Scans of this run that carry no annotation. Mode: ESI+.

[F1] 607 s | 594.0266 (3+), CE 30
'124.081','17' / '131.070','7' / '133.086','100' / '146.094','10' / '155.099','21' / '164.105','8' / '168.107','6' / '175.097','6' / '177.112','62' / '199.125','29' / '221.139','38' / '243.152','11' / '265.165','7' / '283.175','8'

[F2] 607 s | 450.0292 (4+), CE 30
'124.081','19' / '133.086','100' / '134.089','6' / '146.094','13' / '155.099','17' / '164.104','7' / '168.107','7' / '177.112','58' / '199.125','26' / '199.627','5' / '221.139','27' / '243.152','13' / '265.165','8' / '283.175','7'

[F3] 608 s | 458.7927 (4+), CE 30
'133.086','100' / '134.089','7' / '146.094','9' / '155.099','11' / '175.096','7' / '177.112','59' / '193.050','14' / '199.126','16' / '221.139','32' / '229.651','8' / '243.151','12' / '265.165','10' / '281.103','7' / '438.274','7'

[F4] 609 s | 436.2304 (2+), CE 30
'68.036','6' / '73.029','6' / '87.044','12' / '88.023','3' / '89.060','55' / '110.036','16' / '133.086','35' / '149.023','26' / '177.112','13' / '193.050','55' / '194.052','5' / '237.076','100' / '238.079','12'

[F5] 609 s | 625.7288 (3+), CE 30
'133.086','100' / '155.099','9' / '177.112','50' / '199.125','15' / '221.138','25' / '229.652','13' / '243.151','13' / '251.664','13' / '614.378','8' / '614.714','9' / '620.054','18' / '620.388','24' / '620.723','10' / '625.727','11'

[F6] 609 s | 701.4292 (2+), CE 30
'102.067','7' / '117.091','9' / '133.086','84' / '177.112','31' / '205.107','18' / '221.138','13' / '229.652','8' / '243.649','9' / '251.664','7' / '265.662','9' / '678.920','12' / '692.916','24' / '693.419','13' / '701.430','100'

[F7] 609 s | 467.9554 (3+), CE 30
'102.067','19' / '124.081','14' / '133.086','100' / '134.089','7' / '155.099','10' / '177.112','51' / '193.050','13' / '199.125','17' / '205.107','12' / '221.139','30' / '229.652','7' / '237.076','10' / '243.152','11' / '243.650','8'

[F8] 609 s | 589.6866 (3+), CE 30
'124.081','16' / '131.070','13' / '133.086','100' / '146.094','9' / '147.065','7' / '155.099','11' / '175.096','9' / '177.112','60' / '199.125','17' / '221.139','32' / '229.652','8' / '243.151','13' / '265.165','10' / '283.175','7'

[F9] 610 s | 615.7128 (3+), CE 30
'131.070','13' / '133.086','100' / '147.065','12' / '175.097','11' / '177.112','53' / '199.125','16' / '221.139','26' / '229.652','14' / '243.151','12' / '251.665','10' / '598.361','10' / '604.035','24' / '604.370','16' / '615.715','20'

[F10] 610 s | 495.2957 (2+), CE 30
'73.029','100' / '87.044','9' / '89.060','32' / '133.086','20' / '177.112','8' / '205.107','6' / '221.139','4' / '450.276','4' / '458.789','6' / '459.287','4' / '472.786','3' / '495.294','17'

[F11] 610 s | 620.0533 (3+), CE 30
'133.086','100' / '134.089','7' / '155.099','11' / '177.112','52' / '199.125','20' / '207.639','9' / '221.139','35' / '221.641','6' / '229.652','13' / '243.152','14' / '251.665','12' / '265.165','8' / '273.678','9' / '283.175','7'

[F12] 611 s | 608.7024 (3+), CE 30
'131.070','7' / '133.086','100' / '134.089','6' / '146.094','11' / '155.099','20' / '164.104','7' / '168.107','6' / '175.097','6' / '177.112','60' / '199.125','30' / '199.627','7' / '221.139','31' / '243.152','10' / '283.176','7'

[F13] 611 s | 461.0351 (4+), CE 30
'131.070','6' / '133.086','100' / '146.094','13' / '155.099','16' / '164.105','7' / '168.107','7' / '177.112','59' / '193.050','11' / '199.125','28' / '221.139','30' / '237.076','12' / '243.152','14' / '265.165','8' / '283.175','7'

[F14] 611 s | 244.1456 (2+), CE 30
'55.055','20' / '60.081','39' / '67.997','18' / '69.070','28' / '81.070','21' / '85.029','100' / '88.039','62' / '107.049','21' / '121.065','15' / '144.567','17' / '155.604','18' / '157.575','19' / '162.113','67' / '197.136','17'

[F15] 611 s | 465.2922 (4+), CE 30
'131.070','7' / '133.086','100' / '146.094','13' / '149.024','9' / '155.099','14' / '175.097','7' / '177.112','58' / '193.050','32' / '199.125','21' / '221.139','40' / '221.640','6' / '237.076','21' / '243.152','14' / '265.165','8'

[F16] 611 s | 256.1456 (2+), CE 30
'60.081','29' / '67.055','20' / '79.055','19' / '81.070','18' / '85.029','100' / '88.039','32' / '93.070','21' / '95.086','25' / '144.102','18' / '160.597','19' / '162.113','48' / '167.604','32' / '174.612','24' / '195.636','17'

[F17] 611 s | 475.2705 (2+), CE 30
'73.029','11' / '87.044','11' / '89.060','63' / '110.036','8' / '133.086','37' / '149.023','29' / '177.112','13' / '193.050','100' / '194.053','8' / '221.139','7' / '237.076','69' / '238.079','9' / '696.438','8' / '740.463','7'

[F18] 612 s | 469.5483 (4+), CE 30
'133.086','100' / '134.090','6' / '146.094','9' / '155.099','13' / '177.112','65' / '199.125','23' / '221.139','38' / '221.640','7' / '229.651','9' / '243.151','14' / '251.664','7' / '265.165','12' / '273.678','8' / '283.176','8'

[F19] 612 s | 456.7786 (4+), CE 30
'131.070','6' / '133.086','100' / '134.090','7' / '146.094','13' / '155.099','17' / '164.105','7' / '168.107','8' / '177.112','52' / '193.050','6' / '199.125','15' / '221.139','22' / '237.076','9' / '243.153','6' / '283.176','7'

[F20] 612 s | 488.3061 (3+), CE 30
'102.068','19' / '124.081','13' / '133.086','100' / '155.100','10' / '177.112','44' / '193.050','14' / '199.125','17' / '205.107','13' / '221.139','28' / '229.652','9' / '243.152','12' / '251.665','10' / '467.624','14' / '467.960','12'

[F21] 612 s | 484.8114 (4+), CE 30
'146.094','16' / '155.099','27' / '177.112','100' / '199.126','38' / '207.639','13' / '221.139','63' / '229.652','20' / '243.152','29' / '251.665','18' / '265.165','17' / '270.840','13' / '273.678','13' / '285.516','12' / '476.550','13'

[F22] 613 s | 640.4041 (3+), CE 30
'133.086','100' / '155.099','11' / '177.112','55' / '199.125','15' / '221.139','31' / '229.652','17' / '243.152','15' / '251.665','15' / '273.678','11' / '629.055','11' / '634.729','37' / '635.064','29' / '635.398','13' / '640.405','24'

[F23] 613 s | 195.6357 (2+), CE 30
'60.081','36' / '67.055','15' / '79.054','18' / '81.070','17' / '85.029','100' / '89.060','27' / '95.086','17' / '117.070','15' / '131.085','17' / '144.102','20' / '160.597','15' / '162.113','46' / '167.605','23' / '174.612','16'

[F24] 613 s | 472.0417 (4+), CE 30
'133.086','100' / '134.089','5' / '146.094','14' / '155.099','20' / '164.105','7' / '168.107','6' / '177.112','59' / '199.125','22' / '199.627','6' / '221.139','27' / '221.640','6' / '243.152','12' / '265.165','7' / '283.176','7'

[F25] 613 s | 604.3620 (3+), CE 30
'131.070','14' / '133.086','100' / '146.094','9' / '147.065','7' / '155.099','15' / '175.097','12' / '177.112','58' / '191.091','6' / '199.125','26' / '221.139','32' / '235.118','7' / '243.151','15' / '265.164','9' / '283.176','8'

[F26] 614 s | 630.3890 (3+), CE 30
'131.070','14' / '133.086','100' / '147.065','13' / '175.097','12' / '177.112','51' / '199.125','14' / '221.139','31' / '229.652','13' / '251.664','11' / '618.709','21' / '619.044','26' / '619.378','11' / '625.047','13' / '630.389','17'

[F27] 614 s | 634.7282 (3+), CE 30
'131.070','8' / '133.086','100' / '155.099','10' / '177.112','54' / '199.125','22' / '207.639','10' / '221.138','34' / '229.652','17' / '243.152','17' / '251.665','16' / '265.165','11' / '273.678','10' / '283.175','7' / '603.281','7'

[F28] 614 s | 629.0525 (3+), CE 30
'131.070','7' / '133.086','100' / '146.094','8' / '155.099','15' / '175.096','7' / '177.112','61' / '199.125','26' / '207.639','7' / '221.139','41' / '229.652','8' / '243.151','18' / '251.665','7' / '265.165','11' / '283.175','6'

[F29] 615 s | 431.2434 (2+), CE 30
'88.023','13' / '89.060','58' / '110.036','100' / '110.538','11' / '133.086','25' / '193.050','21' / '237.076','12' / '251.120','11' / '273.133','18' / '281.102','23' / '295.147','17' / '325.129','22' / '369.154','15' / '414.219','20'

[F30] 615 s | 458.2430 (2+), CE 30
'67.986','13' / '73.029','26' / '87.044','32' / '89.060','100' / '103.039','17' / '110.036','24' / '133.086','60' / '149.023','20' / '177.112','24' / '193.049','41' / '221.139','11' / '237.076','96' / '238.079','12' / '281.102','16'

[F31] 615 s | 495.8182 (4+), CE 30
'146.094','17' / '155.099','23' / '177.112','100' / '193.050','29' / '199.125','38' / '207.639','14' / '221.139','57' / '229.651','17' / '237.076','30' / '243.152','32' / '251.665','19' / '265.165','20' / '273.679','13' / '487.556','15'

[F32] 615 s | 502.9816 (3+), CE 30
'117.091','9' / '124.081','9' / '133.086','100' / '177.112','49' / '199.125','15' / '205.107','10' / '221.139','23' / '229.652','10' / '243.151','10' / '243.650','8' / '251.665','8' / '378.101','21' / '482.301','10' / '487.976','8'

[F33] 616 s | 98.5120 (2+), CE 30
'53.039','10' / '55.055','13' / '56.943','8' / '57.935','17' / '67.894','29' / '67.898','30' / '70.066','22' / '72.937','16' / '79.054','52' / '81.070','100' / '87.004','20' / '90.948','10' / '113.964','14' / '131.973','11'

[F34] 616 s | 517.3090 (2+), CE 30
'73.029','100' / '87.044','9' / '89.060','35' / '133.086','23' / '177.112','7' / '205.107','6' / '221.139','4' / '480.800','5' / '494.797','4' / '517.309','23'

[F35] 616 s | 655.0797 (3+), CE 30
'155.099','17' / '177.112','100' / '199.125','30' / '221.139','54' / '229.652','27' / '243.152','24' / '251.665','27' / '265.165','17' / '273.678','23' / '644.064','16' / '649.404','50' / '649.739','63' / '650.074','30' / '655.080','29'

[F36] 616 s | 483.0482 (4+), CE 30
'133.086','100' / '146.094','13' / '155.099','17' / '164.104','8' / '168.107','7' / '177.112','67' / '193.049','9' / '199.125','28' / '199.627','6' / '221.138','36' / '237.076','10' / '243.152','16' / '265.165','9' / '283.176','8'

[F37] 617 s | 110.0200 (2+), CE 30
'50.883','11' / '67.965','100' / '75.071','11' / '83.889','11' / '96.656','12' / '97.426','47' / '138.477','13' / '171.346','12' / '197.869','12'

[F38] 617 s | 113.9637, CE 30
'56.401','15' / '63.981','14' / '67.947','100' / '70.357','17' / '79.164','15' / '97.422','54'

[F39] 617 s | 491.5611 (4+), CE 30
'146.094','15' / '155.099','24' / '164.105','10' / '168.107','10' / '177.112','100' / '199.125','42' / '207.639','10' / '221.139','58' / '221.640','10' / '229.652','16' / '243.152','30' / '251.665','14' / '265.165','17' / '283.175','11'

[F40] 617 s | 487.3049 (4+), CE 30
'146.094','19' / '155.099','25' / '177.112','100' / '193.050','25' / '199.125','43' / '207.639','10' / '221.139','58' / '221.640','11' / '229.652','13' / '237.076','26' / '243.152','29' / '251.665','10' / '265.165','16' / '283.175','12'

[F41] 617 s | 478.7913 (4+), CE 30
'133.086','100' / '134.089','6' / '146.094','19' / '155.099','19' / '164.104','7' / '168.107','9' / '175.097','7' / '177.112','65' / '177.614','5' / '199.125','20' / '221.138','24' / '243.151','6' / '283.175','8' / '327.202','5'

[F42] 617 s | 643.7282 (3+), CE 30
'133.086','100' / '146.094','8' / '155.099','14' / '175.096','7' / '177.112','62' / '199.125','28' / '221.139','38' / '229.652','11' / '243.152','21' / '251.665','12' / '265.165','11' / '283.175','7' / '353.217','6' / '639.389','8'

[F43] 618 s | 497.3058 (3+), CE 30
'110.036','9' / '133.086','49' / '149.024','18' / '177.112','21' / '193.050','61' / '194.053','6' / '199.125','7' / '221.139','10' / '237.076','100' / '238.079','12' / '281.102','5' / '488.770','7' / '723.438','6' / '740.464','14'

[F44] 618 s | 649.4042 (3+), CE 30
'134.089','17' / '155.099','13' / '175.097','13' / '177.112','100' / '199.125','33' / '207.638','12' / '221.139','60' / '229.652','27' / '243.152','24' / '251.664','25' / '265.165','17' / '273.679','16' / '283.177','10' / '327.201','10'

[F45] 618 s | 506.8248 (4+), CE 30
'146.094','16' / '155.099','25' / '177.112','100' / '199.125','37' / '221.139','56' / '229.652','23' / '243.152','27' / '251.665','15' / '265.165','20' / '270.840','12' / '273.678','13' / '285.516','14' / '498.311','13' / '498.563','16'

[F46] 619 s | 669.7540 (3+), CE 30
'155.099','17' / '177.112','100' / '199.125','32' / '207.639','18' / '221.139','63' / '229.652','27' / '243.152','27' / '251.665','31' / '273.678','23' / '658.405','17' / '664.080','80' / '664.414','57' / '664.748','31' / '669.756','67'

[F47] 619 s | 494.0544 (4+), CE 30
'146.094','23' / '155.099','29' / '164.104','12' / '168.107','13' / '175.097','8' / '177.112','100' / '199.125','44' / '199.627','9' / '221.139','61' / '221.640','8' / '243.152','27' / '265.165','15' / '283.175','14' / '327.202','8'

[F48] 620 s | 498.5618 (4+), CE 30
'146.094','15' / '149.023','12' / '155.099','23' / '177.112','100' / '193.050','29' / '199.125','37' / '221.139','61' / '229.652','16' / '237.076','69' / '238.079','29' / '243.152','27' / '251.665','13' / '265.164','16' / '283.175','12'

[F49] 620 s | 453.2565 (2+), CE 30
'88.023','13' / '89.060','59' / '110.036','100' / '110.538','12' / '133.086','26' / '193.049','21' / '237.076','11' / '273.133','11' / '281.102','22' / '295.146','11' / '317.160','16' / '325.128','20' / '369.155','13' / '436.231','16'

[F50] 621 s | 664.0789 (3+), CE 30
'155.099','22' / '175.097','11' / '177.112','100' / '199.125','33' / '207.639','12' / '221.139','64' / '229.652','42' / '243.152','24' / '251.665','33' / '265.164','15' / '270.839','12' / '273.679','22' / '283.175','16' / '295.691','14'

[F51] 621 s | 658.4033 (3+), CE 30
'146.094','13' / '155.099','25' / '168.107','9' / '175.097','11' / '177.112','100' / '199.125','43' / '221.139','64' / '221.641','9' / '229.652','13' / '243.152','32' / '251.665','15' / '265.165','17' / '283.175','11' / '353.217','8'

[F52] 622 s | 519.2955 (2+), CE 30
'73.029','25' / '80.055','8' / '87.044','17' / '89.060','89' / '110.036','12' / '133.086','50' / '149.023','26' / '177.112','19' / '193.050','100' / '194.053','9' / '221.139','9' / '237.076','79' / '238.079','8' / '784.491','9'

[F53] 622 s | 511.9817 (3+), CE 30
'124.081','13' / '133.086','100' / '149.024','9' / '155.099','11' / '177.112','51' / '193.050','33' / '194.053','10' / '199.125','20' / '205.107','11' / '221.139','31' / '229.652','8' / '237.076','29' / '238.080','10' / '243.152','12'

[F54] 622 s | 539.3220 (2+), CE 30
'80.055','10' / '87.044','29' / '89.060','100' / '117.055','9' / '117.091','8' / '133.086','61' / '177.112','24' / '205.108','17' / '221.138','12' / '243.648','10' / '265.661','9' / '502.815','10' / '503.317','8' / '539.323','74'

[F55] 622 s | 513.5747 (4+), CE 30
'146.094','13' / '155.099','21' / '177.112','100' / '199.125','42' / '207.639','15' / '221.139','61' / '221.640','12' / '229.652','22' / '243.152','29' / '251.665','17' / '265.165','21' / '270.840','13' / '273.678','12' / '283.175','11'

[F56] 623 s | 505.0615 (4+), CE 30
'146.094','25' / '155.099','32' / '164.105','8' / '168.107','15' / '175.097','9' / '177.112','100' / '193.050','26' / '199.125','47' / '221.139','58' / '237.076','35' / '243.152','26' / '265.165','16' / '283.176','10' / '327.202','8'

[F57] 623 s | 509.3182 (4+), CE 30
'146.094','15' / '155.099','20' / '177.112','100' / '193.049','24' / '199.125','42' / '207.639','10' / '221.139','65' / '221.640','11' / '229.652','13' / '237.076','61' / '243.151','29' / '251.665','13' / '265.164','21' / '283.175','11'

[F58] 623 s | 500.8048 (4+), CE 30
'146.094','20' / '155.099','33' / '164.104','11' / '168.107','12' / '175.097','8' / '177.112','100' / '193.049','12' / '199.125','36' / '199.627','7' / '221.139','44' / '237.076','35' / '243.152','13' / '265.165','11' / '283.175','11'

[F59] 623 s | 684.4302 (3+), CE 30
'146.094','16' / '177.112','100' / '199.125','26' / '207.639','21' / '221.139','49' / '229.652','32' / '243.152','28' / '251.665','28' / '265.164','17' / '273.678','24' / '678.756','55' / '679.090','78' / '679.422','34' / '684.431','74'

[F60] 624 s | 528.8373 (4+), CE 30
'155.099','24' / '177.112','100' / '199.125','39' / '207.639','14' / '221.139','71' / '229.652','24' / '243.152','32' / '251.665','19' / '265.165','23' / '273.678','15' / '285.516','17' / '300.191','15' / '520.325','17' / '520.576','18'

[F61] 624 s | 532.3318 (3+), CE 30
'124.081','10' / '133.086','100' / '155.099','10' / '177.112','47' / '193.050','14' / '199.125','16' / '205.107','15' / '221.139','25' / '229.652','12' / '237.076','12' / '243.151','12' / '251.665','11' / '511.651','14' / '517.327','12'

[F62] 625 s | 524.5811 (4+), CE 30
'146.094','15' / '155.099','19' / '177.112','100' / '193.050','16' / '199.126','38' / '221.139','56' / '229.652','15' / '237.076','19' / '243.152','26' / '251.665','16' / '265.165','16' / '270.841','11' / '273.678','14' / '283.175','11'

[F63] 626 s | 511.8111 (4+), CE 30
'146.094','21' / '155.099','29' / '164.105','12' / '168.107','14' / '175.097','9' / '177.112','100' / '193.050','10' / '199.125','42' / '221.139','51' / '237.076','20' / '243.152','17' / '265.165','11' / '283.176','11' / '327.201','10'

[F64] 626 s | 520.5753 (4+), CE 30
'146.094','14' / '155.099','26' / '168.107','12' / '177.112','100' / '193.050','14' / '199.125','43' / '221.139','66' / '229.652','11' / '237.076','27' / '238.079','11' / '243.152','26' / '251.665','13' / '265.165','19' / '281.102','12'

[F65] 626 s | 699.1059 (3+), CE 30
'155.099','16' / '177.112','100' / '199.126','21' / '207.639','16' / '221.139','46' / '229.652','23' / '243.152','22' / '251.665','30' / '265.165','17' / '273.678','16' / '693.432','50' / '693.766','77' / '694.099','26' / '699.107','60'

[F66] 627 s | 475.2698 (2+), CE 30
'67.836','11' / '88.023','12' / '89.060','72' / '110.036','100' / '133.086','33' / '193.050','26' / '237.076','17' / '281.102','23' / '295.147','11' / '317.160','14' / '325.129','20' / '369.155','16' / '458.243','13' / '466.755','10'

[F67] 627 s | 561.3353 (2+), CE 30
'80.055','9' / '87.044','34' / '89.060','100' / '102.068','12' / '117.055','8' / '117.091','9' / '133.086','62' / '177.112','26' / '205.107','20' / '221.139','8' / '243.649','10' / '524.826','9' / '538.827','9' / '561.337','76'

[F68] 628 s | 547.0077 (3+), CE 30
'124.081','10' / '133.086','100' / '155.099','8' / '177.112','49' / '199.125','15' / '205.107','13' / '221.139','29' / '229.652','12' / '243.152','12' / '243.651','9' / '251.665','11' / '265.165','9' / '273.678','8' / '532.002','8'

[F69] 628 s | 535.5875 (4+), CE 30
'155.099','22' / '168.107','9' / '175.097','9' / '177.112','100' / '199.125','40' / '207.639','12' / '221.139','64' / '221.640','10' / '229.652','18' / '243.152','32' / '251.665','16' / '265.165','20' / '273.678','15' / '283.175','12'

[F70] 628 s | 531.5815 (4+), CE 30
'146.094','14' / '155.099','17' / '175.096','10' / '177.112','100' / '193.050','21' / '199.125','36' / '221.139','58' / '221.640','10' / '229.652','14' / '237.076','58' / '243.152','29' / '251.665','14' / '265.165','19' / '283.175','10'

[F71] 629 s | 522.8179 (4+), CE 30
'146.094','24' / '155.099','23' / '164.105','9' / '168.107','13' / '175.097','10' / '177.112','100' / '193.050','14' / '199.125','39' / '199.627','8' / '221.139','45' / '237.076','40' / '243.152','14' / '265.165','9' / '283.176','11'

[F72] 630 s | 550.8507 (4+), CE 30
'155.099','22' / '177.112','100' / '199.125','38' / '221.139','58' / '221.640','13' / '229.652','21' / '243.152','27' / '251.665','23' / '265.165','19' / '270.840','14' / '273.678','17' / '285.516','15' / '542.339','13' / '542.589','15'

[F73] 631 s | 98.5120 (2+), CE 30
'53.039','8' / '55.055','9' / '57.034','7' / '57.935','10' / '67.868','48' / '71.050','7' / '72.938','12' / '79.055','38' / '81.070','100' / '87.004','17' / '88.005','7' / '90.948','9' / '113.964','9' / '131.974','11'

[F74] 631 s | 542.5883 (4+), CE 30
'155.099','20' / '168.107','12' / '175.097','11' / '177.112','100' / '199.125','42' / '221.139','62' / '221.641','11' / '229.652','18' / '237.076','18' / '243.152','27' / '251.665','14' / '265.165','20' / '273.678','11' / '283.176','12'

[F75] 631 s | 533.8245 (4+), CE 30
'155.099','27' / '164.105','10' / '168.107','16' / '175.097','10' / '177.112','100' / '177.614','8' / '199.125','35' / '199.627','7' / '221.139','48' / '237.076','11' / '243.152','14' / '265.165','12' / '283.175','11' / '327.201','8'

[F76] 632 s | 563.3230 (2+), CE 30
'80.055','5' / '87.044','14' / '89.060','67' / '110.036','15' / '133.086','43' / '149.023','18' / '177.112','16' / '193.049','65' / '221.138','8' / '237.076','100' / '238.079','10' / '281.102','6' / '554.810','8' / '872.542','11'

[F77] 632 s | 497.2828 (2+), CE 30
'87.044','12' / '88.023','11' / '89.060','76' / '110.036','100' / '110.538','12' / '133.086','42' / '177.112','13' / '193.050','21' / '237.076','14' / '281.102','26' / '325.128','18' / '369.154','14' / '480.257','16' / '488.768','11'

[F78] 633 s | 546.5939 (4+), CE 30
'155.099','8' / '175.096','5' / '177.112','37' / '193.050','31' / '199.125','14' / '221.139','21' / '229.652','7' / '237.076','100' / '238.079','14' / '243.151','9' / '251.664','7' / '265.165','5' / '281.102','6' / '283.176','5'

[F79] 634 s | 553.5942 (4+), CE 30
'155.099','21' / '168.107','9' / '175.097','12' / '177.112','100' / '193.050','17' / '199.125','38' / '207.639','12' / '221.139','61' / '229.652','18' / '237.076','48' / '243.152','27' / '251.665','15' / '265.164','20' / '283.175','11'

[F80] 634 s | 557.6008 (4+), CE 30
'155.099','19' / '177.112','100' / '199.125','42' / '207.639','12' / '221.139','68' / '229.652','23' / '243.152','30' / '251.665','20' / '256.165','12' / '265.165','18' / '273.678','15' / '283.175','12' / '285.516','16' / '295.691','11'

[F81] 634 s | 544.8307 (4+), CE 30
'155.099','32' / '164.104','13' / '168.107','13' / '175.096','10' / '177.112','100' / '177.614','8' / '199.125','44' / '199.627','10' / '221.139','54' / '221.640','8' / '237.076','21' / '243.152','15' / '265.165','10' / '283.175','11'

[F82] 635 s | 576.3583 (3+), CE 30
'124.081','12' / '133.086','100' / '177.112','50' / '193.050','29' / '199.125','15' / '205.107','13' / '221.139','23' / '229.652','11' / '237.076','24' / '243.152','12' / '251.665','11' / '561.352','18' / '561.687','11' / '576.359','14'

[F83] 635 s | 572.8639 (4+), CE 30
'177.112','100' / '199.125','38' / '221.139','63' / '229.652','23' / '243.152','27' / '251.665','22' / '265.165','17' / '273.678','18' / '283.175','14' / '564.352','18' / '564.602','20' / '568.609','14' / '568.859','21' / '569.109','16'

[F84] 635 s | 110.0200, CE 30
'66.497','25' / '68.839','57' / '68.843','100' / '79.326','28' / '93.136','31' / '97.426','53' / '104.215','30'

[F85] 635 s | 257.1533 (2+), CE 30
'55.055','18' / '67.055','20' / '69.070','27' / '81.070','16' / '85.029','100' / '88.039','34' / '95.085','18' / '144.102','17' / '147.589','38' / '154.597','18' / '161.604','24' / '162.113','29' / '168.612','17' / '197.135','17'

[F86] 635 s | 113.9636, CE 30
'67.808','100' / '68.971','10' / '79.716','10' / '81.746','16' / '97.423','52'

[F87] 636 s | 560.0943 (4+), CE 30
'155.099','31' / '164.105','9' / '168.107','12' / '175.097','11' / '177.112','100' / '190.120','8' / '199.125','47' / '199.627','10' / '221.139','66' / '221.640','13' / '243.152','31' / '243.653','8' / '265.165','18' / '283.176','13'

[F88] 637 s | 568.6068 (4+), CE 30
'177.112','63' / '193.050','38' / '199.125','24' / '207.639','10' / '221.139','44' / '221.640','8' / '229.652','16' / '237.076','100' / '238.079','14' / '243.152','18' / '251.665','12' / '265.165','12' / '270.841','8' / '273.678','10'

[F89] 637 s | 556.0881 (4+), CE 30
'155.099','25' / '164.105','8' / '168.107','14' / '175.097','10' / '177.112','100' / '190.120','8' / '199.125','48' / '199.627','8' / '221.139','55' / '221.640','10' / '243.152','18' / '265.165','13' / '283.176','13' / '327.202','8'

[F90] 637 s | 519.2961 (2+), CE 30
'73.029','14' / '87.044','23' / '88.023','15' / '89.060','87' / '110.036','100' / '110.538','13' / '133.086','50' / '177.112','16' / '193.050','27' / '237.076','19' / '281.102','24' / '325.128','20' / '369.155','14' / '510.783','14'

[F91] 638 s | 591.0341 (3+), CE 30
'124.081','12' / '133.086','100' / '177.112','51' / '193.050','10' / '199.125','17' / '205.108','15' / '221.139','28' / '229.652','11' / '243.152','13' / '251.665','12' / '576.029','13' / '576.361','11' / '585.360','10' / '591.035','17'

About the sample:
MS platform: Thermo Scientific Q Exactive Plus
Repository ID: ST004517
